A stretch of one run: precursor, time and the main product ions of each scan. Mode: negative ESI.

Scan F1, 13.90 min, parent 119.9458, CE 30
54.701,5.04|61.987,100.00|85.926,5.10|87.361,5.71|97.006,4.60|97.318,5.51

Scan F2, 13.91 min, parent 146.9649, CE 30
61.987,100.00

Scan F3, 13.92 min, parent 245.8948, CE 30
61.987,100.00|199.901,40.67|245.895,43.90

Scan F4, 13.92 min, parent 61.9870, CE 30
61.987,100.00

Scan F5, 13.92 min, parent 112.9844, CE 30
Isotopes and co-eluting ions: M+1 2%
74.586,100.00

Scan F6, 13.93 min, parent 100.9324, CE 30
59.013,11.55|71.012,6.63|73.028,22.41|100.932,100.00

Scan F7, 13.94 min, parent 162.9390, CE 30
61.987,100.00|116.920,3.28

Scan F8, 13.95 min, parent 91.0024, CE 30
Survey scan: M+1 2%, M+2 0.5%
53.658,87.84|60.828,85.69|67.389,100.00|71.245,95.56|78.819,89.60|85.084,91.16

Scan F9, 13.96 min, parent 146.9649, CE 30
61.987,100.00

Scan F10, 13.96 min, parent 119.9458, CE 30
51.202,4.48|55.182,5.56|57.860,5.56|61.987,100.00|65.876,4.90|79.007,5.20|109.777,5.80

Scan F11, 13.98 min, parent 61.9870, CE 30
61.987,100.00

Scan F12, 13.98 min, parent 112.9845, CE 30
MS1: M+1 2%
70.847,100.00

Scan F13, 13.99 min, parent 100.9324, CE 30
59.012,11.08|73.028,30.05|100.932,100.00

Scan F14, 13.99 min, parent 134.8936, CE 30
57.346,2.60|62.503,2.53|75.967,2.59|85.709,2.66|127.552,2.63|134.894,100.00

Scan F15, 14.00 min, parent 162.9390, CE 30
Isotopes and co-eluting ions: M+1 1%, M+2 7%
61.987,100.00|116.920,2.44

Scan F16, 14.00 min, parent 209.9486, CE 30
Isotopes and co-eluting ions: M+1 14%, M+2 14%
61.987,100.00|209.949,82.13

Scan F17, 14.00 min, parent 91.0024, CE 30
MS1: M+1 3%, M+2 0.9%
51.982,92.10|53.115,100.00|60.477,89.90|61.462,92.50|64.521,97.12|74.802,84.72

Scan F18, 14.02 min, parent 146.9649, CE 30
61.987,100.00

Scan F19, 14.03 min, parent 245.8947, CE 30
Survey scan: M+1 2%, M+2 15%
61.987,100.00|199.901,41.82|245.895,40.01

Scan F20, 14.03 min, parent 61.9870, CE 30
61.987,100.00

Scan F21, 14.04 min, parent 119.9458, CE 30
61.987,100.00|112.986,5.68

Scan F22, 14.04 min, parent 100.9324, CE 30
59.013,20.73|72.020,5.49|73.028,24.38|100.932,100.00

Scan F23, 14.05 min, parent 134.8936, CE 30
57.920,2.03|67.984,2.13|134.893,100.00

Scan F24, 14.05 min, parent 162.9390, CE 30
61.987,100.00|116.919,3.16

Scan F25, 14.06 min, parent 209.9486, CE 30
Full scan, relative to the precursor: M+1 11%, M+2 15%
61.987,100.00|209.949,73.44

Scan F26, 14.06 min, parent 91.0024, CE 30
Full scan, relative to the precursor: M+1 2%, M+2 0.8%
51.783,76.90|56.275,100.00|58.276,79.88

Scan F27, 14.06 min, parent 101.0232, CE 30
58.915,23.25|59.012,40.69|73.028,100.00|101.023,26.73

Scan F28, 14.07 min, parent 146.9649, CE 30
61.987,100.00

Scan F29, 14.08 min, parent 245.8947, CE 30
61.987,100.00|199.901,39.36|245.895,44.34

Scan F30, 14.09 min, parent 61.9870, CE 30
61.987,100.00

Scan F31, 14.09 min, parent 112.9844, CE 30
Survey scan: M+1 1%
51.339,81.30|60.049,100.00

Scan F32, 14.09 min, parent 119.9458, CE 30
54.942,5.37|58.133,5.63|61.987,100.00|77.294,5.47

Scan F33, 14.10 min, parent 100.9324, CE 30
59.013,8.91|73.028,17.13|88.961,3.91|100.932,100.00

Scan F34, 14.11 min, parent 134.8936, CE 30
60.937,1.26|99.925,1.74|134.894,100.00

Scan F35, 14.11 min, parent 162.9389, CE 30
61.987,100.00|116.920,4.18

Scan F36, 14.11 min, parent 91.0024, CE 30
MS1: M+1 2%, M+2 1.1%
60.154,82.67|62.039,83.15|88.105,100.00

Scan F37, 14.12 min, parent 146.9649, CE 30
61.987,100.00

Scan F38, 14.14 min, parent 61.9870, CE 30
61.987,100.00

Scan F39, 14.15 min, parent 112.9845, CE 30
51.040,64.31|62.656,70.51|66.803,73.83|68.995,100.00|82.321,71.09|85.072,64.89|108.395,74.51

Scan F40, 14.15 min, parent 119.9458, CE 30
61.987,100.00|67.133,4.73|79.635,4.22|87.894,4.67|111.401,4.88

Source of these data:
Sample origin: Arabidopsis thaliana
Acquired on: Thermo Q Exactive HF hybrid Orbitrap
Run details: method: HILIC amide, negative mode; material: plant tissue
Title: Arabidopsis Nit1 knockout metabolomics
